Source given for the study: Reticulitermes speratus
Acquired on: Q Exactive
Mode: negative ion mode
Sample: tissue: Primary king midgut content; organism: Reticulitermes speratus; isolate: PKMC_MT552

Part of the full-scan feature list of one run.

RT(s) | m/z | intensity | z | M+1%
3372 | 242.176 | 1.1e5 | - | -
3375 | 335.862 | 5.4e4 | - | -
3377 | 424.986 | 4.8e4 | - | -
3381 | 498.179 | 4.6e4 | - | -
3394 | 586.854 | 5.3e4 | - | -
3399 | 307.898 | 5.9e4 | - | -
3399 | 500.175 | 4.8e4 | - | -
3406 | 509.210 | 5.0e4 | - | -
3434 | 349.945 | 1.3e5 | - | -
3441 | 231.931 | 3.2e5 | - | -
3441 | 371.004 | 1.1e5 | - | -
3441 | 250.982 | 9.4e4 | - | -
3441 | 338.859 | 8.7e4 | - | -
3441 | 453.786 | 5.9e4 | - | -
3441 | 611.717 | 5.0e4 | - | -
3443 | 307.856 | 3.2e5 | 1 | 6
3443 | 374.025 | 1.0e5 | - | -
3443 | 455.786 | 6.1e4 | - | -
3450 | 518.236 | 2.1e5 | - | -
3450 | 440.924 | 1.4e5 | - | -
3457 | 306.859 | 4.5e4 | - | -
3460 | 249.978 | 1.3e6 | - | -
3460 | 363.956 | 8.4e4 | - | -
3460 | 386.992 | 6.1e4 | - | -
3462 | 512.835 | 4.6e4 | - | -
3464 | 380.996 | 1.1e5 | - | -
3471 | 359.974 | 3.5e5 | - | -
3474 | 342.007 | 1.7e5 | - | -
3474 | 317.926 | 9.5e4 | - | -
3479 | 225.897 | 9.0e4 | - | -
3479 | 499.786 | 7.4e4 | - | -
3485 | 309.856 | 5.9e4 | - | -
3485 | 263.889 | 5.1e4 | - | -
3488 | 366.905 | 1.7e5 | - | -
3490 | 313.968 | 2.5e5 | - | -
3490 | 430.993 | 1.1e5 | - | -
3490 | 532.288 | 4.8e4 | - | -
3493 | 504.078 | 2.1e5 | - | -
3493 | 462.032 | 2.0e5 | - | -
3493 | 508.207 | 1.4e5 | - | -
3493 | 303.939 | 8.4e4 | - | -
3493 | 559.837 | 7.5e4 | - | -
3495 | 370.002 | 8.6e5 | - | -
3495 | 323.997 | 6.1e5 | 1 | 14
3495 | 384.054 | 3.3e5 | - | -
3495 | 452.003 | 1.0e5 | - | -
3495 | 494.049 | 9.8e4 | - | -
3495 | 519.239 | 7.0e4 | - | -
3495 | 524.885 | 5.2e4 | - | -
3497 | 235.926 | 8.2e5 | - | -
3497 | 498.783 | 4.3e5 | - | -
3497 | 327.955 | 2.0e5 | - | -
3497 | 239.949 | 1.6e5 | - | -
3497 | 615.711 | 1.1e5 | - | -
3497 | 351.942 | 1.0e5 | - | -
3497 | 266.968 | 9.3e4 | - | -
3497 | 436.814 | 6.7e4 | - | -
3497 | 252.916 | 6.4e4 | - | -
3497 | 483.979 | 5.6e4 | - | -
3497 | 360.976 | 4.7e4 | - | -
3500 | 496.788 | 1.1e5 | - | -
3505 | 390.870 | 5.4e4 | - | -
3505 | 315.893 | 5.3e4 | - | -
3512 | 474.983 | 9.4e4 | - | -
3512 | 241.946 | 6.9e4 | - | -
3512 | 233.930 | 6.9e4 | - | -
3512 | 437.989 | 5.3e4 | - | -
3512 | 568.771 | 4.6e4 | - | -
3514 | 352.853 | 4.5e5 | - | -
3514 | 543.781 | 1.5e5 | - | -
3514 | 261.892 | 7.7e4 | - | -
3514 | 510.204 | 5.7e4 | - | -
3514 | 494.789 | 5.6e4 | - | -
3517 | 315.965 | 9.8e4 | - | -
3517 | 658.713 | 8.1e4 | - | -
3517 | 338.049 | 4.7e4 | - | -
3524 | 505.080 | 6.0e4 | - | -
3524 | 574.823 | 5.7e4 | - | -
3524 | 582.745 | 4.5e4 | - | -
3526 | 271.921 | 1.4e5 | - | -
3526 | 416.846 | 6.0e4 | - | -
3528 | 660.708 | 2.9e5 | - | -
3528 | 483.832 | 1.0e5 | - | -
3528 | 465.786 | 7.2e4 | 1 | 36
3531 | 247.983 | 9.4e4 | - | -
3533 | 656.714 | 1.1e5 | - | -
3533 | 569.889 | 4.7e4 | - | -
3533 | 554.840 | 4.6e4 | - | -
3535 | 470.782 | 8.3e4 | - | -
3538 | 508.911 | 4.9e4 | - | -
3540 | 395.908 | 4.6e4 | - | -
3543 | 463.767 | 7.3e4 | - | -
3550 | 555.837 | 2.6e5 | - | -
3550 | 511.791 | 1.3e5 | - | -
3550 | 420.841 | 8.5e4 | - | -
3550 | 331.000 | 6.0e4 | - | -
3550 | 322.001 | 5.3e4 | - | -
3550 | 299.960 | 5.0e4 | - | -
3552 | 299.002 | 2.1e5 | - | -
3552 | 537.768 | 1.5e5 | - | -
